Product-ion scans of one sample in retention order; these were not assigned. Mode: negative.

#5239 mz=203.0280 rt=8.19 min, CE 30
61.9870 / 100
99.9246 / 6
118.0499 / 22
135.0288 / 5
203.0282 / 6

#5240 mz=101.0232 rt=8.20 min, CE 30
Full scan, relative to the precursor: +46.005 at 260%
52.9769 / 23
59.0125 / 71
73.0282 / 100
101.0233 / 45

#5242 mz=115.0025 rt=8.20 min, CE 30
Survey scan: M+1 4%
71.0125 / 100
115.0023 / 11

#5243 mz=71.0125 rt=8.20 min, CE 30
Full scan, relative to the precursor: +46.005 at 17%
71.0125 / 100

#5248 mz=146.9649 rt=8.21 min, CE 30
59.0126 / 8
61.9870 / 100

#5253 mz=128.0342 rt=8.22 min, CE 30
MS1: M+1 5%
52.0714 / 2
60.2957 / 2
62.2987 / 2
128.0342 / 100

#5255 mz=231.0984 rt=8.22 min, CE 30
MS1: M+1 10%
71.0126 / 10
88.0393 / 17
114.9007 / 2
115.0025 / 35
115.0866 / 78
116.0706 / 35
143.1179 / 6
169.0980 / 3
187.1081 / 64
213.0874 / 10
231.0984 / 100

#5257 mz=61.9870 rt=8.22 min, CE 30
61.9870 / 100

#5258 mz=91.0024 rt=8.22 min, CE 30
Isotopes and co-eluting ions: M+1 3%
51.2743 / 78
75.4948 / 100

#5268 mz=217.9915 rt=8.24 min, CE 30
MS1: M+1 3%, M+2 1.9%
71.0125 / 4
115.0025 / 20
133.0132 / 100

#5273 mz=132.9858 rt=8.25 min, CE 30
71.0126 / 62
72.9918 / 13
89.0231 / 9
115.0025 / 100

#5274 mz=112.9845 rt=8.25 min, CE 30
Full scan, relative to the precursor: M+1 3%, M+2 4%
60.1261 / 92
65.1129 / 93
72.8251 / 100
73.1041 / 88
100.7860 / 91
103.5691 / 87

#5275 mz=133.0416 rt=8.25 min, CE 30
71.0125 / 60
72.9918 / 13
89.0232 / 8
115.0025 / 100

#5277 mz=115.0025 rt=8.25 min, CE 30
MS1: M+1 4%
71.0125 / 100
115.0024 / 11

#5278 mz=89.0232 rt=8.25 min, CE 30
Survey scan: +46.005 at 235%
59.0124 / 7
72.4817 / 7
80.5125 / 6
89.0232 / 100

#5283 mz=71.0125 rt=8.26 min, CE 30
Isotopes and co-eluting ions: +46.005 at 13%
56.0138 / 9
66.6780 / 8
71.0126 / 100

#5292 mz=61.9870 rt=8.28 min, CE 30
61.9870 / 100

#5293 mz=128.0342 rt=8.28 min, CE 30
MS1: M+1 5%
51.3160 / 2
55.9349 / 2
65.8538 / 2
67.1666 / 2
107.9233 / 1
128.0343 / 100

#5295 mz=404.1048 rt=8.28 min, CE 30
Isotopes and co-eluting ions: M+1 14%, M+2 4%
61.9870 / 100

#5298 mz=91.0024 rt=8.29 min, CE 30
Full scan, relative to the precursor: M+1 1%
51.5003 / 80
72.6683 / 74
85.6785 / 100
88.3019 / 80

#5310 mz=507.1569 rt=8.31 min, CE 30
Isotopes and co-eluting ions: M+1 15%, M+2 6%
75.0075 / 18
129.0182 / 6
165.0397 / 100

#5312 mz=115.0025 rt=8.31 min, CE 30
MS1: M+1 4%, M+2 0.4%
71.0125 / 100
115.0026 / 10

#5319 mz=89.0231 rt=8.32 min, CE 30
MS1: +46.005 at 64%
51.4885 / 6
59.0125 / 7
63.9145 / 6
89.0231 / 100

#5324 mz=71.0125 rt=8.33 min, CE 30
50.5788 / 8
51.2014 / 8
53.8927 / 7
61.2094 / 7
71.0126 / 100

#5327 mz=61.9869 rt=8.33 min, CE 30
61.9870 / 100

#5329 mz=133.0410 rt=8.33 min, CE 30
71.0125 / 57
72.9919 / 15
89.0232 / 8
115.0025 / 100

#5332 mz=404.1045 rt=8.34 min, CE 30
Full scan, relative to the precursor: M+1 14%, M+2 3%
61.9870 / 100

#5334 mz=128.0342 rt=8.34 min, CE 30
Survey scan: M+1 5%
61.5687 / 2
74.3685 / 2
108.0436 / 2
128.0342 / 100

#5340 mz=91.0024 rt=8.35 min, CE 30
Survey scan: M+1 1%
57.2324 / 89
67.9131 / 100

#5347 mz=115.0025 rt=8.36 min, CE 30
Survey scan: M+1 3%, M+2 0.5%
71.0125 / 100
115.0027 / 12

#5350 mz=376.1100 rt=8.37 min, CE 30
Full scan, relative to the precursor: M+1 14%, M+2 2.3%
61.9870 / 100

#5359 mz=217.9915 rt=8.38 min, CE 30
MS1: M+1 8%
71.0125 / 3
115.0026 / 19
133.0132 / 100

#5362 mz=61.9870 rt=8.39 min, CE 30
61.9870 / 100

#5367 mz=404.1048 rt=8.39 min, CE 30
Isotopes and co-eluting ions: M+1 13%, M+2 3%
61.9870 / 100

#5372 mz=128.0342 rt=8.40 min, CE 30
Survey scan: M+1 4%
56.2977 / 2
58.8255 / 1
82.0286 / 2
101.9904 / 1
128.0342 / 100

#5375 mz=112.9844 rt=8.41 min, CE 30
52.0082 / 100
79.8019 / 94
88.5422 / 95
105.7627 / 78

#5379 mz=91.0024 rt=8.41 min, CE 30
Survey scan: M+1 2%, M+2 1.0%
64.4945 / 100

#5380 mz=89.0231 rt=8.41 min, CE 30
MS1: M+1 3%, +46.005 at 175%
61.8103 / 10
72.8709 / 9
77.2931 / 11
89.0230 / 100

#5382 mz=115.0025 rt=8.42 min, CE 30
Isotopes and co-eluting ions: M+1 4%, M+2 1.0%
71.0125 / 100
115.0023 / 11

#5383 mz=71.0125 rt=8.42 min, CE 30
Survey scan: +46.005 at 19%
61.5616 / 11
66.9955 / 12
71.0125 / 100

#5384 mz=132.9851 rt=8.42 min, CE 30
71.0125 / 59
72.9918 / 13
89.0232 / 9
115.0026 / 100

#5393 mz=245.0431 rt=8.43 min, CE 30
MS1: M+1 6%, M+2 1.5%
78.9578 / 25
152.9949 / 81
171.0056 / 39
245.0432 / 100

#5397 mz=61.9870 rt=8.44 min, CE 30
61.9870 / 100

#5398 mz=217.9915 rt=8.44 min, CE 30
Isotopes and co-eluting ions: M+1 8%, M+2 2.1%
115.0027 / 20
133.0133 / 100

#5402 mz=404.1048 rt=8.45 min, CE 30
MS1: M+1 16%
61.9870 / 100
145.0612 / 7

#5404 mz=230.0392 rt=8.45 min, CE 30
61.9871 / 100
113.9253 / 4
127.0504 / 5
145.0610 / 37
213.0629 / 5
213.0880 / 5
230.0400 / 9

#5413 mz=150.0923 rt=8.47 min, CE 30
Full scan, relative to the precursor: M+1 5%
73.0140 / 2
75.0298 / 2
76.0360 / 3
87.0631 / 5
88.0694 / 7
106.1023 / 12
111.0524 / 4
112.0584 / 11
113.0647 / 6
128.0535 / 5
129.0603 / 2
130.0691 / 12
131.0529 / 9
131.0753 / 44
132.0593 / 19
132.0816 / 22
133.0657 / 8
150.0923 / 100

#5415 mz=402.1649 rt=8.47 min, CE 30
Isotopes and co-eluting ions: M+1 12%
127.0502 / 11
128.0342 / 3
145.0609 / 100
242.0798 / 3

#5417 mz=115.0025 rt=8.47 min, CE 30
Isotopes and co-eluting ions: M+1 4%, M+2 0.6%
71.0126 / 100
115.0028 / 11

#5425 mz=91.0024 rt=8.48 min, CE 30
50.9070 / 91
53.0402 / 89
56.0542 / 67
58.0020 / 83
58.9861 / 68
64.8919 / 77
68.0034 / 71
80.9858 / 100

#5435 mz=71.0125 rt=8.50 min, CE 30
53.4880 / 7
71.0126 / 100

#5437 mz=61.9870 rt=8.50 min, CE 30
61.9870 / 100

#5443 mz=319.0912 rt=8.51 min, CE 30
61.9870 / 100
127.0028 / 4

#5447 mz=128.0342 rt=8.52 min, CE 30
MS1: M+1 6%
63.8294 / 1
82.0283 / 2
98.6335 / 1
128.0342 / 100

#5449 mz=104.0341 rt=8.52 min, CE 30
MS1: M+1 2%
72.0078 / 51
74.0235 / 100
104.0341 / 33

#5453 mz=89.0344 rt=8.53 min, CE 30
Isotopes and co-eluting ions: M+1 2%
72.0078 / 100
89.0344 / 20

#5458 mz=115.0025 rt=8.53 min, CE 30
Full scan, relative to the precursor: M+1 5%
71.0125 / 100
72.0080 / 9
115.0027 / 12

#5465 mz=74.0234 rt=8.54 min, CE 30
74.0235 / 100

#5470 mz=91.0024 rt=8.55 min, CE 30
50.4273 / 66
52.7004 / 81
54.6530 / 80
60.9565 / 77
64.4553 / 100
85.7165 / 82

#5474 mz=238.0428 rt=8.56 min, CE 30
61.9870 / 43
67.0698 / 4
89.0343 / 78
95.8855 / 4
132.0404 / 100
144.1327 / 4
175.0466 / 23

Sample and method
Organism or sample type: Arabidopsis thaliana
Mass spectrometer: Thermo Q Exactive HF hybrid Orbitrap
Method: HILIC amide, negative mode
Material: plant tissue
Study: Arabidopsis Nit1 knockout metabolomics
